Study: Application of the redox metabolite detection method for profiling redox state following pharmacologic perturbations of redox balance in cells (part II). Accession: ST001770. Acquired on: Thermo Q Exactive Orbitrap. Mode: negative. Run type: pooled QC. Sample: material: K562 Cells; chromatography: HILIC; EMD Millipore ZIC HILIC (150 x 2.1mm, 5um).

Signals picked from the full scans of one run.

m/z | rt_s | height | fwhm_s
311.891 | 1169 | 5.8e4 | 14
389.871 | 1169 | 5.8e4 | 11
417.856 | 1169 | 5.7e4 | 12
495.835 | 1169 | 5.7e4 | 15
434.843 | 1169 | 5.4e4 | 15
640.782 | 1169 | 5.4e4 | 8
418.867 | 1169 | 5.4e4 | 10
396.862 | 1169 | 4.3e4 | 10
419.867 | 1169 | 4.3e4 | 9
620.786 | 1169 | 4.2e4 | 8
333.899 | 1169 | 4.2e4 | 6
304.901 | 1169 | 4.0e4 | 9
312.902 | 1169 | 4.0e4 | 11
673.770 | 1169 | 3.8e4 | 7
587.799 | 1169 | 3.7e4 | 8
458.828 | 1169 | 3.7e4 | 9
524.831 | 1169 | 3.5e4 | 11
408.856 | 1170 | 1.2e5 | 9
375.870 | 1170 | 1.0e5 | 8
138.942 | 1171 | 1.4e5 | 9
355.873 | 1171 | 1.4e5 | 8
628.773 | 1171 | 1.3e5 | 7
562.800 | 1171 | 1.1e5 | 8
840.705 | 1171 | 7.2e4 | 9
397.860 | 1171 | 7.2e4 | 12
344.878 | 1171 | 6.7e4 | 13
352.895 | 1171 | 5.5e4 | 15
734.738 | 1171 | 4.6e4 | 9
166.023 | 1171 | 3.9e4 | 28
456.835 | 1172 | 2.1e5 | 9
522.807 | 1172 | 1.4e5 | 8
416.843 | 1173 | 4.4e5 | 8
350.871 | 1173 | 4.0e5 | 9
644.747 | 1173 | 8.0e4 | 6
363.860 | 1173 | 6.9e4 | 7
344.852 | 1173 | 4.2e4 | 11
388.868 | 1173 | 4.0e4 | 8
383.857 | 1173 | 3.6e4 | 7
368.870 | 1173 | 3.5e4 | 7
410.824 | 1173 | 3.4e4 | 9
405.846 | 1173 | 3.4e4 | 3
578.774 | 1174 | 5.9e4 | 6
424.830 | 1174 | 5.7e4 | 4
450.817 | 1174 | 3.8e4 | 8
366.845 | 1175 | 3.1e5 | 8
432.817 | 1175 | 3.0e5 | 7
472.809 | 1175 | 1.5e5 | 7
538.780 | 1175 | 1.1e5 | 7
554.756 | 1175 | 1.1e5 | 6
660.721 | 1175 | 6.8e4 | 6
178.934 | 1175 | 6.0e4 | 13
594.748 | 1175 | 6.0e4 | 7
282.903 | 1175 | 4.6e4 | 7
440.803 | 1175 | 4.6e4 | 4
246.904 | 1175 | 4.0e4 | 9
322.896 | 1175 | 3.9e4 | 6
262.904 | 1175 | 3.9e4 | 5
434.814 | 1175 | 3.6e4 | 6
280.883 | 1175 | 3.6e4 | 5
238.889 | 1175 | 3.6e4 | 9
326.852 | 1177 | 3.8e5 | 8
488.783 | 1177 | 1.2e5 | 7
676.697 | 1177 | 4.7e4 | 4
368.843 | 1177 | 4.7e4 | 8
610.724 | 1177 | 3.8e4 | 5
382.819 | 1178 | 3.1e5 | 8
448.790 | 1178 | 2.4e5 | 7
504.757 | 1178 | 1.1e5 | 7
570.729 | 1178 | 9.2e4 | 7
328.850 | 1178 | 6.0e4 | 8
626.698 | 1178 | 5.0e4 | 7
450.788 | 1178 | 5.0e4 | 7
384.817 | 1178 | 4.3e4 | 8
506.754 | 1178 | 4.3e4 | 6
692.671 | 1178 | 4.2e4 | 5
304.870 | 1178 | 3.4e4 | 7
342.826 | 1180 | 4.5e5 | 9
118.958 | 1180 | 3.2e5 | 9
398.793 | 1180 | 3.1e5 | 10
464.764 | 1180 | 1.9e5 | 8
156.952 | 1180 | 1.1e5 | 33
520.731 | 1180 | 1.1e5 | 8
602.677 | 1180 | 1.0e5 | 7
200.942 | 1180 | 8.5e4 | 44
400.791 | 1180 | 8.0e4 | 12
586.703 | 1180 | 7.2e4 | 8
604.675 | 1180 | 5.3e4 | 7
466.762 | 1180 | 5.2e4 | 8
522.727 | 1180 | 4.0e4 | 8
564.721 | 1180 | 3.8e4 | 9
642.672 | 1180 | 3.7e4 | 7
235.122 | 1182 | 3.3e5 | 62
182.931 | 1182 | 2.7e5 | 31
480.738 | 1182 | 2.3e5 | 11
74.968 | 1182 | 1.2e5 | 9
536.704 | 1182 | 1.1e5 | 12
618.653 | 1182 | 9.5e4 | 16
221.155 | 1182 | 9.4e4 | 55
118.964 | 1182 | 6.5e4 | 9
538.702 | 1182 | 6.0e4 | 11
580.696 | 1182 | 5.1e4 | 11
253.145 | 1182 | 4.9e4 | 56
878.504 | 1182 | 4.6e4 | 9
221.891 | 1182 | 3.6e4 | 18
360.798 | 1184 | 1.6e5 | 33
320.844 | 1184 | 1.0e5 | 37
116.955 | 1184 | 6.4e4 | 9
718.609 | 1184 | 5.1e4 | 11
620.651 | 1184 | 4.8e4 | 21
200.174 | 1184 | 4.5e4 | 37
420.800 | 1184 | 3.5e4 | 27
674.620 | 1184 | 3.4e4 | 14
458.757 | 1186 | 7.3e4 | 27
894.479 | 1186 | 6.3e4 | 26
756.567 | 1186 | 5.5e4 | 28
856.523 | 1186 | 3.6e4 | 9
496.712 | 1188 | 2.9e5 | 29
552.678 | 1188 | 1.2e5 | 29
73.030 | 1189 | 3.7e5 | 94
414.767 | 1189 | 3.2e5 | 33
734.583 | 1189 | 9.3e4 | 22
238.885 | 1189 | 5.9e4 | 26
140.940 | 1189 | 5.8e4 | 31
378.771 | 1189 | 5.3e4 | 5
774.539 | 1189 | 4.9e4 | 24
896.477 | 1189 | 4.7e4 | 11
392.786 | 1189 | 4.3e4 | 17
736.582 | 1189 | 4.3e4 | 9
758.565 | 1189 | 3.4e4 | 13
694.589 | 1189 | 3.4e4 | 4
634.626 | 1190 | 1.4e5 | 26
596.670 | 1190 | 1.2e5 | 28
139.976 | 1191 | 4.4e5 | 24
74.968 | 1191 | 3.1e5 | 22
121.030 | 1191 | 3.0e5 | 46
612.645 | 1191 | 1.9e5 | 18
498.710 | 1191 | 1.3e5 | 29
93.035 | 1191 | 1.1e5 | 238
298.862 | 1191 | 9.5e4 | 16
254.872 | 1191 | 8.5e4 | 19
536.730 | 1191 | 7.7e4 | 15
156.940 | 1191 | 7.5e4 | 50
788.515 | 1191 | 5.9e4 | 17
218.914 | 1191 | 5.0e4 | 17
928.424 | 1191 | 3.8e4 | 15
690.594 | 1191 | 3.6e4 | 20
296.824 | 1192 | 3.6e4 | 17
430.740 | 1193 | 4.3e5 | 23
512.686 | 1193 | 4.1e5 | 22
216.916 | 1193 | 3.1e5 | 20
156.914 | 1193 | 2.8e5 | 20
474.731 | 1193 | 2.1e5 | 18
222.886 | 1193 | 1.9e5 | 40
650.600 | 1193 | 1.5e5 | 17
278.852 | 1193 | 1.5e5 | 37
172.926 | 1193 | 1.5e5 | 22
476.729 | 1193 | 9.2e4 | 16
570.651 | 1193 | 7.8e4 | 16
254.863 | 1193 | 6.9e4 | 43
554.677 | 1193 | 6.8e4 | 29
772.541 | 1193 | 6.7e4 | 26
240.858 | 1193 | 5.9e4 | 22
888.471 | 1193 | 5.7e4 | 17
874.495 | 1193 | 5.6e4 | 20
516.682 | 1193 | 5.5e4 | 19
890.469 | 1193 | 5.3e4 | 13
754.558 | 1193 | 5.1e4 | 9
232.905 | 1193 | 4.5e4 | 33
134.970 | 1193 | 4.4e4 | 20
224.083 | 1193 | 4.1e4 | 4
398.819 | 1193 | 3.5e4 | 13
436.775 | 1194 | 1.9e5 | 24
750.560 | 1195 | 8.6e4 | 17
790.512 | 1195 | 8.2e4 | 15
220.147 | 1195 | 6.7e4 | 27
712.601 | 1195 | 6.5e4 | 17
910.453 | 1195 | 6.3e4 | 22
236.125 | 1195 | 6.0e4 | 51
752.558 | 1195 | 5.3e4 | 20
177.932 | 1195 | 4.8e4 | 15
236.849 | 1195 | 3.7e4 | 9
434.737 | 1195 | 3.7e4 | 21
141.974 | 1195 | 3.5e4 | 24
926.427 | 1195 | 3.4e4 | 20
172.917 | 1197 | 1.4e5 | 48
568.653 | 1197 | 1.1e5 | 20
438.772 | 1197 | 9.5e4 | 14
652.598 | 1197 | 9.4e4 | 20
260.906 | 1197 | 9.3e4 | 19
224.166 | 1197 | 6.4e4 | 43
97.984 | 1197 | 5.5e4 | 22
162.954 | 1197 | 5.1e4 | 26
872.497 | 1197 | 4.6e4 | 24
173.082 | 1197 | 3.6e4 | 13
396.797 | 1197 | 3.5e4 | 34
134.926 | 1197 | 3.4e4 | 22
834.540 | 1197 | 3.4e4 | 11
574.687 | 1198 | 4.2e4 | 17
912.451 | 1199 | 6.7e4 | 22
116.955 | 1199 | 6.2e4 | 11
